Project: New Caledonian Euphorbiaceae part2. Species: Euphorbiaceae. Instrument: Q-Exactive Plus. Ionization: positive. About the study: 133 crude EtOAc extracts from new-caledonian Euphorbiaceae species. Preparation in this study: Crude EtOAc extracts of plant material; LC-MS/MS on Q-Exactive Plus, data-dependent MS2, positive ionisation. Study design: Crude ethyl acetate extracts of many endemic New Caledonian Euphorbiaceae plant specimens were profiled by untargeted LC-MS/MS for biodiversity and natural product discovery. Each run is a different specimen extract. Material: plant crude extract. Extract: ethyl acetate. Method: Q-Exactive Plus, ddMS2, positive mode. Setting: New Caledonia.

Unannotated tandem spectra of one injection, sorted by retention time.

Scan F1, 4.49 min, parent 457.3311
# Intense (> 25 %)
145.101	133.101	147.117	85.065	161.132	119.086	121.101	203.143	175.148	185.132	159.117	107.086	95.086	135.117	187.148	63.895	109.101	173.132	149.132	163.148	199.148	163.112	81.070	189.127	177.127	421.311	205.159	217.159	235.170	105.070	123.117	439.324	191.143	189.164	231.175
# Moderate (5–25 %)
69.071

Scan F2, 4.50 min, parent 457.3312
# Intense (> 25 %)
133.101	145.101	85.065	161.132	119.086	147.117	121.101	159.117	203.143	107.086	187.148	175.148	185.132	135.117	173.132	95.086	149.133	109.101	189.127	163.148	81.070	157.101	231.174	235.169	177.127	93.070	217.158	247.169	175.112	189.164	199.148
# Moderate (5–25 %)
163.112	105.070	123.117	191.143	171.117

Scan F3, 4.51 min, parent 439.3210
# Intense (> 25 %)
173.133	121.101	133.101	145.101	159.117	147.117	107.086	109.101	161.132	119.086	85.065	185.132	81.070	175.148	95.086	187.148	135.117	189.127	199.149	149.133	157.101	171.116	203.143	201.164	189.164	105.070	217.159	215.143	421.309	439.320	229.158	93.070	177.128	123.117	231.174	131.085

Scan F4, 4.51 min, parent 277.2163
# Intense (> 25 %)
93.070	107.086	81.070	121.101	95.086	67.055	79.055	135.117	277.216	111.081	133.101	149.132	105.070	109.102	119.086	69.070	147.117	55.055
# Moderate (5–25 %)
91.055	83.086	161.096	55.019	161.132	109.065	95.050	175.112	123.117	235.169	121.065	165.127	131.085	151.112	71.086	135.080	137.096	171.117

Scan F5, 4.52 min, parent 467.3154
# Intense (> 25 %)
303.195
# Moderate (5–25 %)
119.086	203.143	121.101	173.132	267.174	133.101	285.184	107.086	304.199	109.101	145.101	147.117	135.117	187.148	159.117	449.303	95.086	185.132	199.148	161.132	421.307	215.143	467.318	161.096	201.127	81.070	157.101	149.096	187.112	123.117	175.149	199.112

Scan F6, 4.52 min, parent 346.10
# Intense (> 25 %)
330.072	312.063	329.065	281.044	287.055	346.100	315.050	313.067	331.076
# Moderate (5–25 %)
284.068	121.029	282.048	316.053	288.058	311.055
# Faint (≤ 5 %)
253.050

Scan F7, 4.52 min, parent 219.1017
# Intense (> 25 %)
189.091	174.068	219.103	201.091	159.080	131.086
# Moderate (5–25 %)
157.065	141.070	186.068	129.070	169.065	175.075	158.073	190.094	177.127	170.072	191.107
# Faint (≤ 5 %)
161.096	177.091	201.128

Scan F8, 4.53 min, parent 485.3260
# Intense (> 25 %)
421.311	95.086	439.320	467.318	175.148	215.143	119.085	121.101	109.101	173.132	107.086	233.154	133.101	187.148	205.159	159.117	147.116	449.304	203.144	189.163	145.101
# Moderate (5–25 %)
217.159	161.096	403.298	135.117	422.312	191.143	123.117	185.132	199.111	81.070	269.190	199.148	105.070	201.164	485.327

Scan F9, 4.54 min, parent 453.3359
# Intense (> 25 %)
95.086	119.086	189.163	201.163	159.117	121.101	107.086	133.101	145.101	109.101	187.148	147.117	135.117	173.133	105.070	175.148	81.070	93.070	161.132	213.164	215.180	165.055	163.148	123.117	199.148	149.133	177.164	239.000	69.070
# Moderate (5–25 %)
203.179	171.117	219.174	185.132	131.085	83.050	125.096

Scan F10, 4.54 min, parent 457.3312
# Intense (> 25 %)
95.086	137.132	81.070	203.143	123.117	109.101	133.101	121.101	107.086	119.086	177.127	175.148	159.116	457.330	217.158	145.101	147.117
# Moderate (5–25 %)
173.133	161.132	185.133	149.133	205.158	187.148	199.148	85.065	215.142	135.117	421.312	93.070	201.128	69.070	171.117	197.132	105.070	189.164	201.163

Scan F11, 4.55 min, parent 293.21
# Intense (> 25 %)
151.112	95.049
# Moderate (5–25 %)
95.086	163.112	71.086	81.070	93.070	67.055	107.086	293.210	177.127	133.101	55.055	149.096	83.086	69.070	121.101	99.081	91.055	79.055	81.034	123.080	109.102	159.116	145.101	105.070	119.086	131.086
# Faint (≤ 5 %)
109.065	275.200	135.117	223.133	152.115	137.096	97.102	111.081

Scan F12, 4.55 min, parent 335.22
# Intense (> 25 %)
335.218
# Moderate (5–25 %)
226.217	81.071	69.070	107.086	93.070	243.108	133.101	98.976
# Faint (≤ 5 %)
317.195	135.106	119.085	92.969	67.055

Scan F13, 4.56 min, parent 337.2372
# Intense (> 25 %)
111.081	277.216	81.070	93.070	165.127	95.086	121.101	67.055	133.102	147.117	83.086	109.102	69.071	107.086	119.086	105.070	79.055	151.112	149.133	55.055	161.132	91.055	55.018	99.081	137.096
# Moderate (5–25 %)
135.117	175.148	249.221	95.050	139.112	149.096	109.065	145.101	71.086	85.102	259.206

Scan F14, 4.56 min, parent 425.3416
# Intense (> 25 %)
95.086	85.065	121.101	109.101	81.070	201.164	107.086	133.101	175.148	135.117	123.117	147.117	159.117	64.033	187.148	119.086	173.133	161.132	177.163	407.332	149.132	145.101	93.070	137.132	163.148	64.030	213.163	227.179
# Moderate (5–25 %)
189.164	171.117	185.133	203.179	105.070	69.070	157.101	215.179

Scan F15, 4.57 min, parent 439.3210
# Intense (> 25 %)
95.086	121.065	121.101	107.086	259.169	85.065	133.101	109.101	159.117	173.132	147.117	161.133	149.132	119.086	145.101	135.117	187.148	421.312	185.132	93.070	203.143	199.148	123.117	157.101	171.117	175.148	81.070	217.158	201.164	137.096	213.164
# Moderate (5–25 %)
71.050	177.127	69.071	123.080	163.112

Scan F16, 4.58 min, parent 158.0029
# Intense (> 25 %)
106.992	125.003	97.008
# Moderate (5–25 %)
115.964	78.998	128.951	55.935	117.960	74.938	135.945	73.029

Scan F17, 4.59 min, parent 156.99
# Intense (> 25 %)
115.964	125.003	106.992	74.938
# Moderate (5–25 %)
97.008	133.975	78.998	73.029	92.948

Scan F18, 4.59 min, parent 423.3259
# Intense (> 25 %)
109.101	95.086	107.086	145.101	133.101	85.065	173.132	121.102	119.086	159.117	201.164	161.133	147.117	81.070	187.148	135.117	185.132	175.148	157.101	199.148	123.117	93.070	205.159	171.117	217.159	105.070	163.148	189.164	405.314	213.164	99.081	149.132	203.143	231.174	67.055	423.324

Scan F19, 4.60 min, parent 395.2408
# Intense (> 25 %)
98.097	311.117	395.241
# Moderate (5–25 %)
195.099	182.154	335.218
# Faint (≤ 5 %)
312.120

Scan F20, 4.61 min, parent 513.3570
# Intense (> 25 %)
133.101	121.101	109.101	147.117	175.147	107.086	119.085	95.086	161.133	159.117	187.148	135.117	145.101	189.164	173.133	157.100	81.071	199.147	201.163	105.070	213.163	185.133	189.127	69.070	149.132	175.112	131.086	453.280	171.117	93.070	143.086	123.117	163.112	67.055	149.096
# Moderate (5–25 %)
231.174

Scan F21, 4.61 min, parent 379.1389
# Intense (> 25 %)
155.070	168.078
# Moderate (5–25 %)
153.055	140.047
# Faint (≤ 5 %)
156.074	211.060

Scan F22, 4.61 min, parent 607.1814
# Intense (> 25 %)
177.055	451.117	469.128
# Moderate (5–25 %)
361.070	479.112	529.149	461.103	379.081	487.139	511.140	433.107	547.161
# Faint (≤ 5 %)
187.039	497.122	423.122

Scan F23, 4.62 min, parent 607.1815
# Intense (> 25 %)
177.055	451.117
# Moderate (5–25 %)
469.128	452.120	178.058	361.071	470.131	479.112	529.149	461.102	379.081	487.138	433.106	497.123	319.060	511.139	362.074	547.161
# Faint (≤ 5 %)
119.049	480.116	462.105	187.039	530.152

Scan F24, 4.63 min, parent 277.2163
# Intense (> 25 %)
93.070	81.070	107.086	79.055	95.086	121.101	135.117	67.055	133.101	277.216	63.952	109.101	69.070	105.070	119.086	91.055	149.132	147.117	55.055	83.086
# Moderate (5–25 %)
165.128	161.132	111.081	235.169	145.101	57.071	55.018	95.050	151.112	60.056	175.148	159.117	97.065	85.065	259.205	131.086

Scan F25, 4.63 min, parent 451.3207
# Intense (> 25 %)
159.117	133.101	95.086	119.086	217.158	147.117	199.148	187.148	173.132	107.086	145.101	109.101	121.101	451.320	161.132	201.163	175.148	81.070	135.117	185.132	433.310	93.070	157.101	213.164	105.070	171.116	189.164	191.144	201.127
# Moderate (5–25 %)
131.086	149.132	161.096	405.314	215.180	203.143	183.117

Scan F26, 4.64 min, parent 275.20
# Intense (> 25 %)
173.096	133.101	275.200	119.086	105.070	147.117	145.101	215.143	81.070	107.086	91.055	95.086	93.070	187.148	131.085	159.117	55.055
# Moderate (5–25 %)
69.070	109.102	67.055	83.086	121.102	173.133	191.143	79.055	161.133	117.070	155.085	149.096	135.117	197.132	149.133	161.096	215.179	123.081	107.049

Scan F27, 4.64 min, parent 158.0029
# Intense (> 25 %)
125.003	106.992	97.008	115.964
# Moderate (5–25 %)
78.997	128.951	117.960	55.935	74.938	135.945
# Faint (≤ 5 %)
146.961	133.975

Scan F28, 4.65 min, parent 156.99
# Intense (> 25 %)
115.964	125.003	106.992	74.938
# Moderate (5–25 %)
97.008	133.975	78.997	92.948

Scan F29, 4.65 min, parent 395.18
# Intense (> 25 %)
98.097	311.117
# Moderate (5–25 %)
182.154	335.217
# Faint (≤ 5 %)
81.070	195.100

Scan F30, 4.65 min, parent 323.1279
# Intense (> 25 %)
291.101	161.060	259.075	260.083	231.080	263.107	276.078
# Moderate (5–25 %)
292.106	323.127	137.060	63.933	248.083	308.105	203.086	133.065	105.070	199.075	261.088	232.086	277.084

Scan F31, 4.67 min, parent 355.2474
# Intense (> 25 %)
121.101	135.117	81.070	69.070	139.112	93.070	95.086	123.080	107.086	119.086	67.055	133.101	153.127	109.101	105.070	79.055	277.216	175.148	157.123	97.065	55.055	83.086	151.075
# Moderate (5–25 %)
111.081	131.086	161.132	147.116	171.138	91.054	57.070	135.080	171.117	159.116	149.132	259.206	161.096

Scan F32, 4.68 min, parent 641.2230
# Intense (> 25 %)
581.202	563.190	503.171	521.180	63.907
# Moderate (5–25 %)
549.177	531.165	411.107	547.158	533.177	63.903	505.149	455.134	582.202	471.141	545.177	395.074	489.151	513.153	564.193	591.185
# Faint (≤ 5 %)
163.038	532.173

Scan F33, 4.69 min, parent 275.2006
# Intense (> 25 %)
275.201	133.101	119.086	105.070	147.117	81.070	95.086	145.101	91.055	107.086	93.070	159.117	55.055	109.101
# Moderate (5–25 %)
67.055	131.086	121.101	69.070	161.133	173.132	135.117	257.189	149.096	79.055	83.086	163.112	117.070	121.065	107.049	171.117	135.081	123.081	157.101	201.127	85.065	229.195

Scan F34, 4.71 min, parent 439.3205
# Intense (> 25 %)
137.096	95.086	135.081	121.101	109.101	133.101	107.086	119.085	159.117	161.133	149.096	173.133	135.117	147.117	145.101	203.143	199.148	81.070	187.148	175.148	85.065	201.164	185.132	149.132	171.117	163.148	105.070	189.128	217.158	93.070
# Moderate (5–25 %)
189.164	157.101	111.081	123.117	421.310	201.128

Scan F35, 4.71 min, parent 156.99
# Intense (> 25 %)
115.964	125.003	106.992	74.938
# Moderate (5–25 %)
97.008	133.975	78.998	92.948

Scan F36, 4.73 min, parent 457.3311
# Intense (> 25 %)
95.086	439.322	109.101
# Moderate (5–25 %)
187.148	107.085	147.117	121.101	173.132	81.070	133.101	119.085	159.117	233.153	145.101	191.143	457.330	135.116	421.309	161.132	189.163	175.148	93.070	189.127	185.133	149.132	175.112	67.055	69.070	205.159	217.158	177.127	123.117	123.080	83.086	111.081	203.143

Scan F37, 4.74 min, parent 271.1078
# Intense (> 25 %)
271.108	243.113	187.050
# Moderate (5–25 %)
243.076	215.045	109.101	244.116	148.039	67.055
# Faint (≤ 5 %)
242.069	215.081	201.066	256.073	214.074

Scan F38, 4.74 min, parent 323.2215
# Intense (> 25 %)
305.211	277.216
# Moderate (5–25 %)
221.153	81.070	95.086	69.071	93.070	306.215	121.102	109.102	119.086	107.086	133.102	67.055	97.065	179.107	323.223	175.149

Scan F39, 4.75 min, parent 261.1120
# Intense (> 25 %)
201.091	219.101	189.091
# Moderate (5–25 %)
186.067	174.067	159.081	141.070	169.064	202.094	131.085	170.072	157.065	95.086
# Faint (≤ 5 %)
173.133	190.094	191.107	243.211

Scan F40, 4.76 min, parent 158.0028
# Intense (> 25 %)
125.003	106.992	97.008
# Moderate (5–25 %)
115.964	78.998	128.951	117.960	55.935	74.938	135.945
# Faint (≤ 5 %)
102.092	133.974
